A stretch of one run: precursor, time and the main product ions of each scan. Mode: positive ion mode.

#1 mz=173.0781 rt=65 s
mz = 88.0117; 96.9946; 97.0631; 105.0380; 109.0594; 109.1010; 112.9866; 113.0549; 129.0249; 146.0327; 147.0387; 150.0141; 153.0563; 154.9610; 155.0708; 159.0641; 164.0651; 173.0780
Relative = 53; 41; 38; 45; 55; 53; 39; 41; 40; 41; 54; 39; 46; 41; 48; 43; 52; 100

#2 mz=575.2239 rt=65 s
mz = 215.0550; 216.0416; 233.0804; 261.1097; 282.9402; 286.0824; 331.0236; 337.1026; 338.1057; 339.1136; 352.2169; 365.0555; 365.1382; 366.1360; 367.0372; 447.1317; 461.1086; 553.5206
Relative = 20; 20; 28; 69; 21; 19; 22; 100; 20; 19; 24; 20; 77; 34; 26; 21; 22; 20

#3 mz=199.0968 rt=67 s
mz = 95.0116; 102.0099; 105.0329; 111.0430; 128.0309; 148.0414; 148.0600; 152.0741; 153.0957; 153.9579; 155.0701; 161.1876; 164.0067; 165.0216; 177.9804; 181.0465; 183.1391; 187.0830
Relative = 62; 62; 62; 100; 54; 56; 64; 58; 66; 55; 67; 57; 62; 64; 59; 53; 56; 59

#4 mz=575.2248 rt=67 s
mz = 214.0184; 229.0038; 235.0058; 261.1119; 335.9543; 337.1032; 338.1115; 339.1322; 345.1633; 365.1346; 366.1396; 366.1809; 378.1280; 420.0478; 452.5252; 497.4464; 550.1022; 566.9891
Relative = 20; 19; 28; 20; 29; 70; 25; 21; 20; 100; 31; 25; 23; 24; 26; 33; 22; 20

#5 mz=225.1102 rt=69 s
mz = 95.0852; 101.0583; 105.0361; 113.8661; 139.0710; 147.0654; 149.0559; 159.0693; 165.0586; 187.9215; 201.9853; 205.0485; 207.1332; 208.1634; 209.1542; 213.0829; 221.0294; 225.1100
Relative = 28; 31; 35; 38; 29; 43; 40; 40; 34; 43; 31; 44; 65; 44; 41; 37; 31; 100

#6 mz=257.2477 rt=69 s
mz = 101.0722; 105.0351; 125.0941; 133.1059; 138.0669; 154.9685; 163.0737; 171.0807; 179.0695; 183.0341; 186.0455; 202.1717; 207.0661; 223.0313; 235.0424; 238.0236; 240.1294; 249.0434
Relative = 48; 77; 58; 44; 73; 42; 100; 41; 60; 50; 45; 49; 55; 49; 51; 43; 47; 59

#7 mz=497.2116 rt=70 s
mz = 186.0916; 247.0677; 263.1175; 267.1577; 295.0598; 300.9942; 306.0756; 323.1064; 324.2653; 337.0045; 337.1074; 338.1066; 352.0677; 365.1342; 369.0322; 400.0879; 404.0865; 468.3735
Relative = 17; 17; 15; 16; 16; 16; 18; 14; 16; 16; 100; 41; 14; 14; 15; 15; 14; 15

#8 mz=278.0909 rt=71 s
mz = 88.0416; 140.0433; 152.0667; 155.0403; 169.0247; 191.0578; 192.0649; 199.0684; 201.0989; 205.0797; 207.0588; 209.9110; 219.0533; 231.1117; 235.0128; 237.0669; 257.0448; 257.9956
Relative = 64; 71; 71; 64; 67; 69; 66; 70; 74; 72; 65; 63; 100; 70; 64; 87; 87; 62

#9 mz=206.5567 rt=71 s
mz = 81.0738; 100.0395; 105.0305; 125.9897; 143.9690; 149.0854; 154.9784; 160.9882; 161.9785; 170.0473; 183.0933; 185.0084; 185.0354; 187.0666; 187.1237; 189.0460; 189.1608; 196.0726
Relative = 48; 70; 100; 61; 49; 50; 52; 52; 65; 45; 61; 49; 50; 62; 77; 48; 57; 51

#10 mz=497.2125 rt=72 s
mz = 229.1121; 233.0774; 249.0436; 261.1064; 282.9470; 285.1283; 337.1058; 337.1871; 338.1052; 341.1084; 344.1113; 348.0875; 351.0873; 365.1390; 375.1646; 395.0968; 417.1190; 418.1103
Relative = 15; 14; 14; 17; 13; 16; 100; 16; 41; 13; 15; 15; 16; 34; 15; 13; 14; 14

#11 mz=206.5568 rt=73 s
mz = 105.0303; 114.0422; 125.9830; 127.0900; 130.9357; 139.9845; 141.9793; 146.9327; 153.0317; 173.0890; 179.0019; 179.0749; 187.0775; 189.0733; 189.1171; 195.0412; 195.0606; 204.0531
Relative = 87; 62; 67; 79; 71; 55; 58; 52; 48; 49; 58; 67; 56; 100; 61; 66; 74; 49

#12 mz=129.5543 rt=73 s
mz = 83.0440; 91.0309; 97.9919; 100.0335; 101.0082; 107.0815; 108.0382; 109.8478; 111.0785; 113.0603; 115.9995; 117.0459; 118.0448; 119.0341; 125.9829; 127.0552
Relative = 62; 85; 88; 57; 96; 49; 74; 34; 66; 68; 57; 78; 100; 58; 64; 84

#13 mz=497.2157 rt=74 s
mz = 143.1067; 149.0587; 254.0540; 261.1142; 283.1107; 287.0416; 291.0301; 310.1236; 332.1097; 337.1059; 338.1036; 343.7241; 365.1309; 366.1313; 368.1274; 381.1105; 417.1026; 434.0864
Relative = 13; 15; 13; 16; 13; 16; 13; 13; 14; 100; 40; 19; 19; 14; 14; 15; 13; 13

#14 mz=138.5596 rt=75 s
mz = 91.0290; 93.0330; 93.0700; 98.0037; 98.9665; 109.0615; 111.0073; 111.0429; 111.0786; 115.9696; 116.9695; 117.0340; 118.0471; 121.0644; 124.0490; 129.0497; 137.0060
Relative = 78; 69; 16; 69; 74; 68; 47; 48; 57; 44; 64; 86; 95; 75; 95; 100; 82

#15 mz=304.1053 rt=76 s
mz = 105.0340; 107.0650; 130.0862; 145.0933; 150.9800; 163.0710; 176.0336; 182.0563; 184.0523; 189.0022; 213.1205; 215.0201; 219.0680; 238.1156; 244.0953; 245.0696; 253.1770; 263.0808
Relative = 82; 48; 58; 46; 41; 62; 38; 56; 44; 39; 40; 38; 40; 54; 42; 100; 48; 62

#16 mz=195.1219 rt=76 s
mz = 89.0614; 109.0387; 113.9382; 122.0267; 135.0836; 137.0759; 152.0815; 155.0453; 159.0742; 162.0571; 165.0657; 167.0840; 167.1072; 170.9976; 177.0322; 179.0297; 182.0135; 186.0863
Relative = 100; 79; 82; 63; 70; 64; 63; 60; 60; 77; 74; 66; 65; 62; 63; 60; 65; 75

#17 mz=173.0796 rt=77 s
mz = 95.0484; 95.0876; 114.0953; 115.9654; 123.0832; 126.9579; 127.0793; 139.0710; 143.0236; 144.0529; 146.0304; 149.0321; 150.0104; 152.9506; 154.0937; 155.1066; 157.0845; 164.0933
Relative = 45; 47; 34; 40; 45; 44; 41; 39; 42; 49; 31; 48; 42; 37; 43; 100; 30; 37

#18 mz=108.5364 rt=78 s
mz = 81.0684; 95.0251; 105.0401
Relative = 100; 84; 59

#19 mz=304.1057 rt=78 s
mz = 114.1101; 137.0665; 142.0669; 143.1068; 145.1044; 163.0176; 173.0445; 175.0221; 181.0578; 191.1017; 199.0824; 200.0683; 215.0229; 215.0591; 217.0801; 245.0722; 262.1155; 263.0741
Relative = 56; 58; 55; 46; 46; 50; 43; 43; 51; 46; 44; 46; 45; 42; 48; 100; 43; 73

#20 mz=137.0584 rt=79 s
mz = 88.0211; 97.9868; 99.0259; 113.9678; 116.0048; 117.0361; 119.9731; 120.0776; 124.9607; 125.0341; 126.0410; 127.0519; 129.0384; 137.0602
Relative = 46; 34; 47; 24; 48; 38; 39; 40; 35; 27; 47; 42; 27; 100

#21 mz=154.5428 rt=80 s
mz = 79.8716; 81.0308; 95.0115; 95.0517; 95.0852; 105.0340; 106.0348; 107.0856; 109.1072; 112.0361; 119.0363; 128.9007; 131.9546; 136.0442; 137.0572; 137.1573; 138.0669; 143.0497
Relative = 48; 48; 70; 62; 100; 70; 65; 81; 30; 62; 98; 86; 67; 87; 68; 43; 90; 60

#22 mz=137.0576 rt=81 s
mz = 79.0175; 90.0604; 91.0575; 92.0563; 105.0320; 108.0424; 109.0990; 112.9916; 117.0341; 118.0666; 118.9453; 118.9627; 119.0559; 125.0342; 129.0227; 135.0513
Relative = 97; 77; 81; 65; 96; 96; 78; 74; 78; 72; 78; 100; 77; 25; 77; 71

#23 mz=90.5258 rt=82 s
mz = 77.7204; 79.0176; 88.0223; 90.5271
Relative = 4; 80; 100; 65

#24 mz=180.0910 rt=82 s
mz = 77.0383; 107.0836; 125.0987; 125.1654; 127.0453; 141.0971; 144.0097; 154.0630; 155.0033; 159.0843; 162.0824; 164.0729; 168.0466; 169.0610; 171.0626; 171.0842; 173.0498; 180.0913
Relative = 69; 67; 66; 84; 60; 100; 81; 81; 66; 69; 82; 73; 91; 80; 84; 65; 76; 81

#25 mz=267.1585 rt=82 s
mz = 143.1068; 167.1098; 169.0197; 172.0995; 179.0856; 183.1284; 187.0749; 197.0177; 197.0467; 205.0826; 207.0605; 209.1161; 215.0581; 228.1562; 244.1359; 250.0676; 251.0419; 267.1578
Relative = 27; 35; 29; 32; 29; 29; 27; 29; 50; 30; 47; 36; 31; 31; 29; 33; 30; 100

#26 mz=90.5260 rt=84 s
mz = 79.0170; 87.9036; 88.0221; 88.0360
Relative = 73; 19; 100; 13

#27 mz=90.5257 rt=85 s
mz = 79.0140; 85.9701; 88.0219
Relative = 35; 34; 100

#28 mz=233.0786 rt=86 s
mz = 86.0955; 88.0453; 105.0368; 131.0564; 135.0420; 145.0134; 151.0900; 157.0520; 157.0869; 169.0170; 172.0972; 202.0926; 204.9317; 210.0637; 215.0660; 217.0698; 220.0726; 233.0797
Relative = 7; 7; 8; 9; 10; 7; 7; 13; 8; 7; 7; 7; 8; 9; 14; 8; 7; 100

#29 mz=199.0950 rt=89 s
mz = 105.0605; 106.9931; 109.0616; 118.0450; 125.0208; 140.0433; 149.0903; 155.0676; 158.0028; 158.8887; 163.0736; 171.0833; 180.0077; 181.0508; 181.0839; 182.0940; 189.0488; 191.1046
Relative = 49; 46; 47; 52; 67; 55; 58; 85; 94; 62; 60; 54; 46; 100; 58; 58; 58; 47

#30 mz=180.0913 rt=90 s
mz = 95.0846; 106.0328; 118.0515; 121.0535; 125.0986; 129.0543; 133.0280; 145.0949; 147.0473; 153.0785; 157.0471; 158.9464; 159.0843; 162.0787; 166.0653; 168.0646; 171.0848; 180.0918
Relative = 36; 38; 37; 37; 56; 46; 38; 36; 38; 40; 37; 41; 39; 41; 38; 40; 57; 100

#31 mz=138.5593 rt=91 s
mz = 79.0140; 93.0342; 96.9575; 97.0280; 97.0652; 97.9900; 98.9567; 99.0437; 106.8615; 111.9710; 116.0013; 116.9652; 121.9762; 126.0410; 127.0520; 130.0546
Relative = 67; 98; 41; 50; 78; 81; 67; 92; 39; 64; 91; 89; 70; 83; 75; 100

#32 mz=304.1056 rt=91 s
mz = 122.0421; 137.0594; 145.0863; 186.9960; 189.0297; 199.0663; 205.0789; 217.0721; 222.1154; 224.0992; 244.0986; 245.0704; 246.0779; 258.0947; 259.1498; 259.8544; 263.0772; 263.2015
Relative = 42; 35; 28; 27; 27; 45; 34; 35; 30; 29; 33; 100; 35; 27; 34; 37; 90; 32

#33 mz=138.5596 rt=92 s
mz = 95.0445; 96.9612; 97.0671; 97.9899; 98.9536; 111.0430; 113.0380; 114.0231; 114.9732; 115.9675; 116.9662; 118.0622; 121.9734; 131.0541; 137.0596
Relative = 17; 34; 48; 33; 24; 100; 45; 38; 53; 29; 31; 55; 44; 40; 30

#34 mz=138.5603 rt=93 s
mz = 81.0684; 93.0322; 93.0490; 97.0652; 97.9644; 110.0647; 114.9697; 116.9653; 118.0364; 121.0426; 121.9675; 122.0311; 123.1450; 124.0446; 127.0542; 136.0490; 137.0549
Relative = 67; 84; 37; 16; 82; 43; 54; 64; 98; 84; 72; 76; 82; 82; 100; 70; 79

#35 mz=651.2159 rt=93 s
mz = 139.0405; 179.0058; 222.9311; 225.0347; 232.0739; 243.1676; 337.1047; 337.1434; 338.1146; 340.1158; 369.1240; 381.1302; 423.0850; 435.0856; 443.0305; 481.5281; 515.0846; 551.8991
Relative = 8; 11; 8; 9; 7; 7; 100; 9; 23; 9; 7; 7; 9; 7; 8; 10; 9; 8

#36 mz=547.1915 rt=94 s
mz = 133.9721; 185.0788; 221.0382; 227.0300; 233.0745; 234.0803; 243.0529; 319.0630; 326.0724; 337.1064; 338.1134; 348.1136; 389.0973; 394.1491; 395.9669; 408.0731; 475.1578; 526.9928
Relative = 18; 17; 19; 23; 28; 19; 19; 18; 21; 100; 63; 26; 19; 19; 18; 18; 21; 25

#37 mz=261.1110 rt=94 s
mz = 94.0605; 105.0336; 125.0968; 144.0025; 162.0166; 171.0860; 179.0617; 180.0906; 183.1042; 194.0873; 199.0966; 200.0684; 217.0792; 219.0224; 231.0483; 237.0922; 239.1109; 242.8360
Relative = 46; 41; 46; 40; 40; 46; 40; 100; 42; 41; 51; 40; 48; 44; 46; 40; 48; 45

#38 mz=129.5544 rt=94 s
mz = 83.0876; 85.0637; 90.0057; 98.1140; 101.0543; 101.0983; 108.0321; 109.0429; 111.0791; 113.0571; 116.0039; 118.0460; 119.0538; 127.0072; 127.0497; 127.0654
Relative = 38; 40; 50; 36; 15; 47; 63; 48; 66; 39; 46; 100; 59; 61; 49; 49

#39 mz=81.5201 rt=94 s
mz = 79.0175
Relative = 100

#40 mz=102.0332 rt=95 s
mz = 79.0177; 80.0228; 84.9583; 88.0231; 97.0285; 98.0293; 100.0347
Relative = 33; 46; 25; 100; 67; 28; 29

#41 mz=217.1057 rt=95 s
mz = 105.0351; 106.0369; 128.8263; 149.0612; 173.0524; 175.0774; 183.0988; 183.1391; 189.0434; 195.0473; 195.1023; 199.1667; 200.1359; 201.0285; 211.2036; 214.9969; 215.0231; 217.1051
Relative = 17; 15; 13; 16; 19; 16; 18; 14; 15; 31; 18; 14; 13; 18; 14; 16; 14; 100

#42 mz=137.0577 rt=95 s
mz = 92.0505; 96.9555; 105.0524; 113.0296; 117.0384; 118.0428; 132.0164; 135.0490; 137.0581
Relative = 28; 37; 45; 60; 30; 100; 55; 41; 34

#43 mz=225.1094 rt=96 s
mz = 98.9765; 113.9637; 114.9613; 126.0946; 141.9604; 149.0394; 155.1122; 160.9848; 167.1483; 171.0860; 183.1032; 184.0928; 191.0029; 196.0699; 203.0264; 208.0963; 208.1461; 225.1123
Relative = 22; 18; 17; 17; 19; 18; 21; 31; 24; 20; 23; 19; 18; 18; 19; 17; 19; 100

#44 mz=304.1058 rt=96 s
mz = 115.9846; 137.0629; 155.9502; 165.0906; 181.0541; 199.0612; 217.0790; 226.0858; 233.1018; 234.1107; 242.1487; 245.0096; 245.0697; 263.0812; 273.0721; 274.1014; 288.1443; 300.0775
Relative = 24; 42; 29; 23; 30; 49; 39; 25; 27; 34; 26; 29; 100; 55; 28; 29; 26; 25

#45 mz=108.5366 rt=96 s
mz = 84.9556; 95.0309; 98.5108
Relative = 47; 50; 100

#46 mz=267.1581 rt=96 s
mz = 126.0879; 133.0784; 143.1079; 162.0773; 169.0145; 171.0754; 173.0524; 179.0856; 180.0901; 190.1329; 195.0607; 204.0617; 206.0603; 221.0382; 228.1652; 249.1456; 250.0298; 267.1561
Relative = 24; 24; 30; 27; 23; 23; 32; 27; 45; 27; 26; 28; 23; 26; 25; 39; 24; 100

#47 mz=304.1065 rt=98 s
mz = 85.0271; 105.0361; 115.0722; 134.0965; 137.0589; 138.0623; 139.0446; 143.0831; 173.0106; 199.0626; 205.0712; 217.0753; 228.0602; 245.0314; 245.0677; 262.0706; 263.0797; 293.0928
Relative = 33; 39; 45; 43; 64; 33; 67; 34; 33; 69; 37; 100; 33; 34; 98; 37; 86; 33

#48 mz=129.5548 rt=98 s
mz = 97.9899; 100.0375; 109.0387; 110.9654; 111.0786; 111.9709; 113.0597; 118.0464; 119.0147; 120.0994; 120.9420; 121.1235; 125.0964; 127.0539; 127.9926
Relative = 14; 20; 66; 25; 60; 15; 18; 100; 35; 17; 6; 13; 24; 28; 20

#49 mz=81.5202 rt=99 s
mz = 75.6814; 79.0200; 79.0811; 79.4015
Relative = 20; 100; 14; 13

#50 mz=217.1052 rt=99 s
mz = 105.0346; 115.0401; 126.0633; 135.0813; 139.0527; 154.9957; 155.1096; 157.0854; 159.0667; 178.0043; 183.1001; 183.1382; 188.0795; 194.9401; 195.0523; 197.0092; 198.9422; 217.1056
Relative = 42; 48; 37; 43; 100; 42; 41; 51; 39; 39; 67; 49; 38; 54; 39; 38; 47; 83

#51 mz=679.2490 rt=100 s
mz = 183.0987; 219.0975; 310.7263; 337.1051; 365.1320; 366.1356; 376.1087; 384.9785; 389.1050; 397.0555; 398.9117; 419.1192; 427.1883; 452.5083; 518.2886; 519.6339; 521.2576; 540.3533
Relative = 13; 15; 15; 100; 75; 57; 15; 14; 16; 16; 13; 13; 13; 14; 14; 14; 17; 13

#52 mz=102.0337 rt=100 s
mz = 78.8974; 79.0159; 83.0495; 88.0244; 92.0467; 97.0279; 99.0121
Relative = 22; 78; 25; 100; 35; 21; 55

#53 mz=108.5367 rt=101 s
mz = 91.8217; 97.0397; 97.5123; 98.5130; 108.5369
Relative = 6; 17; 53; 100; 37

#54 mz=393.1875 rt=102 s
mz = 124.9920; 168.0768; 181.0840; 183.0972; 199.0626; 204.0419; 217.0820; 231.1723; 233.0053; 233.0793; 234.0869; 235.0347; 262.1157; 271.1077; 276.0139; 307.0505; 308.1349; 345.1228
Relative = 10; 9; 11; 27; 29; 12; 15; 14; 11; 100; 11; 11; 11; 12; 10; 10; 11; 10

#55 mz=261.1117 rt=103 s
mz = 109.0492; 143.1087; 162.0799; 167.0790; 171.0600; 171.0851; 179.0817; 179.2294; 180.0898; 181.0536; 191.0552; 199.0629; 206.0690; 209.1485; 217.0706; 227.1687; 235.0867; 245.2307
Relative = 16; 28; 30; 15; 17; 36; 20; 22; 100; 17; 16; 25; 19; 16; 29; 18; 18; 22

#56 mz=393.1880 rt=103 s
mz = 105.0320; 131.0610; 157.9154; 181.0559; 199.0635; 217.0730; 232.9805; 233.0791; 234.0820; 235.0406; 235.0839; 241.0856; 245.0875; 253.0434; 253.0614; 280.0684; 359.1745; 375.3112
Relative = 14; 15; 18; 16; 14; 23; 13; 100; 30; 21; 18; 14; 17; 14; 15; 14; 16; 15

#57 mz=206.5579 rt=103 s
mz = 81.0685; 105.0310; 117.0061; 124.0867; 141.0876; 149.1001; 161.0034; 162.0015; 165.9834; 173.0812; 175.0328; 179.0963; 187.0804; 187.9570; 188.1370; 197.1126; 199.0181; 200.0713
Relative = 44; 100; 33; 45; 31; 50; 34; 38; 33; 37; 41; 78; 54; 52; 31; 47; 45; 56

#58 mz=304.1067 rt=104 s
mz = 89.0243; 137.0585; 142.0930; 149.1024; 170.0836; 179.0413; 181.0510; 199.0626; 216.0710; 217.0771; 223.1092; 227.0609; 229.0791; 245.0689; 263.0370; 263.0792; 269.1046; 295.1146
Relative = 31; 71; 30; 30; 32; 30; 56; 36; 32; 56; 27; 27; 27; 100; 34; 79; 29; 40

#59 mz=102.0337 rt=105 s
mz = 79.0181; 82.0218; 84.9600; 88.0239; 91.0233; 97.0260; 100.0341
Relative = 94; 35; 33; 100; 19; 48; 31

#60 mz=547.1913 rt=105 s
mz = 115.0082; 121.0907; 125.1009; 143.1019; 160.9951; 231.0755; 290.1288; 292.1133; 327.1179; 337.1035; 338.1036; 349.0606; 372.0787; 387.1310; 428.1546; 463.2160; 502.2025; 527.0247
Relative = 15; 12; 17; 13; 13; 13; 14; 16; 14; 100; 24; 13; 14; 21; 19; 13; 13; 12

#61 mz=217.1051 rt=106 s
mz = 95.0484; 97.0652; 105.0321; 107.0865; 156.1067; 159.0893; 160.9901; 172.0938; 174.9932; 176.9316; 178.0600; 183.1044; 189.0461; 195.0481; 198.0501; 208.0888; 211.0244; 217.1035
Relative = 25; 30; 67; 24; 26; 23; 37; 24; 24; 27; 24; 100; 26; 26; 26; 24; 24; 89

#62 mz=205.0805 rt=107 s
mz = 89.1119; 99.0774; 105.0345; 106.0389; 133.0670; 143.0378; 153.0244; 160.9933; 163.0507; 169.0920; 175.0511; 184.0766; 187.0531; 187.1002; 194.0623; 196.0836; 197.0092; 205.0804
Relative = 49; 52; 100; 46; 57; 48; 47; 69; 45; 49; 62; 47; 46; 60; 45; 55; 48; 93

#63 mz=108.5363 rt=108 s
mz = 87.0019; 96.0083; 97.0279; 97.5083; 97.7775; 98.5110
Relative = 30; 37; 32; 40; 20; 100

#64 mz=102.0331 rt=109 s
mz = 79.0167; 84.0636; 88.0226; 89.1270; 91.0271; 97.0317
Relative = 22; 15; 100; 10; 20; 35

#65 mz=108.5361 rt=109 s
mz = 87.0056; 96.0064; 98.0136; 98.9547
Relative = 100; 84; 82; 8

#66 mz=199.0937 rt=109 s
mz = 80.0939; 83.0513; 85.0619; 123.0810; 125.0897; 127.0497; 141.0923; 151.0705; 155.0701; 163.0749; 168.0697; 171.0873; 183.0530; 183.1066; 185.0463; 190.1274; 191.0853; 199.0925
Relative = 36; 41; 40; 35; 44; 34; 62; 38; 53; 47; 34; 65; 40; 51; 40; 34; 62; 100

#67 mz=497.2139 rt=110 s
mz = 150.0825; 167.0661; 167.1124; 199.0069; 227.0196; 239.1294; 261.1070; 274.1640; 277.1646; 323.0173; 329.1313; 337.1047; 338.1107; 340.1143; 341.1270; 359.1013; 365.1091; 375.9701
Relative = 9; 8; 8; 8; 9; 8; 13; 8; 8; 9; 9; 100; 18; 16; 8; 15; 8; 8

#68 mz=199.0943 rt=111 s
mz = 95.0525; 107.0487; 107.0844; 118.0472; 123.0855; 127.0745; 136.0768; 141.0546; 150.9142; 163.1448; 167.0687; 170.0779; 177.9806; 178.0787; 179.0816; 182.0619; 189.0626; 190.1001
Relative = 100; 68; 73; 70; 81; 70; 90; 81; 77; 69; 69; 70; 100; 82; 70; 79; 70; 68

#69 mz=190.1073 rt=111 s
mz = 84.9596; 111.0441; 121.9704; 125.9877; 130.0865; 138.9843; 139.9799; 140.9810; 150.0411; 155.0666; 161.0615; 162.0622; 166.0424; 167.9761; 170.9769; 172.0757; 180.0688; 190.1111
Relative = 32; 29; 29; 33; 72; 30; 45; 31; 32; 30; 33; 37; 31; 100; 29; 32; 30; 67

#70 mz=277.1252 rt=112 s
mz = 99.0497; 105.0341; 106.0472; 139.0382; 179.0015; 179.0777; 180.0475; 191.0645; 194.0901; 195.0552; 195.0913; 200.0950; 219.0594; 223.0826; 233.0777; 241.1135; 245.1840; 259.1154
Relative = 99; 84; 70; 74; 74; 100; 76; 76; 71; 90; 86; 83; 87; 84; 73; 91; 93; 79

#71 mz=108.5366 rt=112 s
mz = 81.0667; 89.5028; 98.5128; 106.5515
Relative = 26; 47; 100; 65

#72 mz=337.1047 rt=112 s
mz = 114.0975; 133.0900; 153.0909; 161.0716; 178.9793; 179.0777; 181.0573; 181.0851; 183.0950; 188.0961; 195.0664; 235.0822; 245.0564; 257.0848; 258.0917; 297.0511; 303.1784; 337.1034
Relative = 6; 6; 7; 8; 6; 7; 6; 13; 8; 5; 8; 6; 6; 5; 5; 6; 6; 100

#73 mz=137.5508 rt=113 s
mz = 75.0411; 79.0170; 79.0529; 88.0771; 94.0760; 95.0872; 96.9986; 99.0240; 114.0253; 117.0320; 118.0429; 120.0429; 121.0339; 125.0365; 126.0434; 133.0166; 134.0574
Relative = 30; 46; 41; 24; 64; 59; 46; 51; 4; 56; 48; 51; 28; 38; 100; 55; 69

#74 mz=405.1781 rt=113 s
mz = 87.0687; 143.1164; 181.0536; 182.9940; 199.0653; 207.0237; 230.0191; 245.0739; 261.1004; 263.0820; 283.1011; 302.0751; 341.1700; 347.0314; 348.9749; 358.1600; 359.1710; 405.1828
Relative = 35; 49; 58; 33; 85; 38; 35; 100; 34; 85; 32; 40; 37; 32; 34; 33; 35; 48

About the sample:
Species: Homo sapiens
MS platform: maXis (Bruker Daltonics maXis series)
Preparation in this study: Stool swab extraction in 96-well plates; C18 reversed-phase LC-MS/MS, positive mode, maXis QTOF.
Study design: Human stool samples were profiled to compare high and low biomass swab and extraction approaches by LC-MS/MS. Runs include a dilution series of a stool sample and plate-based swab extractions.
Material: human stool
Title: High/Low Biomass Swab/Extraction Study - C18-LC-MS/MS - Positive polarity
